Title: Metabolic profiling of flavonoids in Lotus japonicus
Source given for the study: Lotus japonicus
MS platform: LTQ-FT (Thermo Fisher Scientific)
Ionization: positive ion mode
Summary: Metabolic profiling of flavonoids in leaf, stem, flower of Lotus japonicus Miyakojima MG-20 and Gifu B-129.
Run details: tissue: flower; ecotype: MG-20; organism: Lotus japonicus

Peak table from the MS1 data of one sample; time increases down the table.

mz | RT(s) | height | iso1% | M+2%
270.1400 | 2553 | 5.0e3 | - | -
1267.5974 | 2555 | 4.2e4 | 77 | -
611.2881 | 2555 | 2.8e4 | - | -
689.2800 | 2555 | 1.6e4 | - | -
1124.7832 | 2555 | 5.8e3 | - | -
1111.6710 | 2555 | 4.4e3 | - | -
377.0417 | 2558 | 2.8e4 | - | -
973.5019 | 2558 | 1.7e4 | - | -
888.3226 | 2558 | 1.5e4 | - | -
1123.5245 | 2558 | 8.0e3 | 66 | -
281.1675 | 2558 | 5.6e3 | - | -
1121.5753 | 2562 | 4.1e4 | 64 | -
959.5219 | 2562 | 3.0e4 | 43 | -
304.6409 | 2562 | 2.3e4 | - | -
626.8097 | 2562 | 1.9e4 | 64 | -
250.2092 | 2562 | 9.7e3 | - | -
405.4613 | 2562 | 7.7e3 | - | -
419.2644 | 2567 | 2.0e4 | - | -
646.2859 | 2567 | 1.3e4 | 96 | -
975.5180 | 2567 | 1.2e4 | - | -
1123.4862 | 2567 | 7.0e3 | - | -
886.3629 | 2569 | 2.7e4 | 65 | -
1239.6022 | 2569 | 2.4e4 | 74 | -
1127.6919 | 2569 | 2.4e4 | - | -
1126.6461 | 2569 | 1.6e4 | - | -
374.8998 | 2569 | 1.6e4 | 43 | -
551.3434 | 2569 | 7.7e3 | - | -
563.3513 | 2569 | 7.0e3 | - | -
561.8639 | 2569 | 6.9e3 | - | -
1237.6238 | 2573 | 3.5e4 | 78 | -
1103.6629 | 2573 | 1.3e4 | - | -
267.2360 | 2573 | 8.9e3 | - | -
367.2350 | 2573 | 7.9e3 | - | -
1124.7947 | 2573 | 5.5e3 | - | -
378.0263 | 2576 | 4.5e3 | - | -
1107.5599 | 2580 | 1.8e4 | 72 | 33
967.3459 | 2584 | 3.0e4 | - | -
281.1704 | 2584 | 1.0e4 | - | -
1125.6109 | 2584 | 9.2e3 | - | -
617.1483 | 2584 | 8.8e3 | - | -
367.2296 | 2584 | 8.7e3 | - | -
609.2589 | 2584 | 8.0e3 | - | -
224.7348 | 2584 | 6.8e3 | - | -
457.2072 | 2588 | 3.4e4 | - | -
550.8411 | 2588 | 1.7e4 | - | -
272.1914 | 2588 | 1.5e4 | - | -
1101.6262 | 2588 | 9.2e3 | - | -
405.4548 | 2588 | 8.9e3 | - | -
989.3271 | 2588 | 8.3e3 | - | -
1124.8079 | 2588 | 7.3e3 | - | -
1101.7561 | 2588 | 5.2e3 | - | -
266.2325 | 2592 | 4.3e4 | - | -
580.3334 | 2592 | 3.3e4 | - | -
379.0388 | 2592 | 2.6e4 | - | -
376.0330 | 2592 | 2.5e4 | - | -
405.4591 | 2592 | 1.6e4 | - | -
769.3502 | 2592 | 1.2e4 | - | -
391.2845 | 2592 | 1.1e4 | - | -
688.2436 | 2592 | 1.1e4 | - | -
375.2323 | 2592 | 6.7e3 | - | -
552.3551 | 2592 | 6.7e3 | - | -
449.1082 | 2596 | 2.4e4 | - | -
1146.7552 | 2596 | 1.7e4 | - | -
811.3965 | 2596 | 1.2e4 | - | -
250.2093 | 2596 | 7.8e3 | - | -
904.4760 | 2599 | 1.8e4 | - | -
812.4207 | 2599 | 1.3e4 | - | -
260.1128 | 2599 | 1.2e4 | - | -
381.0359 | 2599 | 8.4e3 | - | -
821.9079 | 2603 | 1.1e4 | - | -
1091.5647 | 2607 | 2.3e4 | - | -
909.4319 | 2607 | 2.1e4 | 62 | -
405.7102 | 2607 | 7.7e3 | - | -
510.1612 | 2611 | 3.3e4 | - | -
1124.4814 | 2611 | 6.6e3 | - | -
374.8969 | 2614 | 1.8e4 | - | -
559.3626 | 2614 | 1.7e4 | - | -
1124.7436 | 2614 | 1.3e4 | - | -
493.1345 | 2614 | 1.3e4 | - | -
515.1073 | 2614 | 1.0e4 | - | -
367.5637 | 2614 | 6.6e3 | - | -
563.3365 | 2614 | 5.1e3 | - | -
367.5698 | 2614 | 4.8e3 | - | -
951.4413 | 2618 | 4.2e4 | - | -
1073.5074 | 2618 | 3.5e4 | - | -
679.2981 | 2618 | 3.3e4 | - | -
487.2078 | 2618 | 3.0e4 | - | -
1071.3979 | 2618 | 2.5e4 | - | -
977.2324 | 2618 | 1.9e4 | - | -
241.1301 | 2618 | 1.9e4 | - | -
243.6079 | 2618 | 1.8e4 | - | -
260.1129 | 2618 | 1.5e4 | - | -
503.1890 | 2618 | 1.2e4 | - | -
498.2914 | 2622 | 1.1e4 | - | -
1123.7814 | 2622 | 9.3e3 | - | -
561.8636 | 2622 | 5.3e3 | - | -
374.5575 | 2626 | 3.1e4 | - | -
376.0324 | 2626 | 2.5e4 | - | -
271.1853 | 2626 | 2.0e4 | - | -
1119.6852 | 2626 | 1.1e4 | - | -
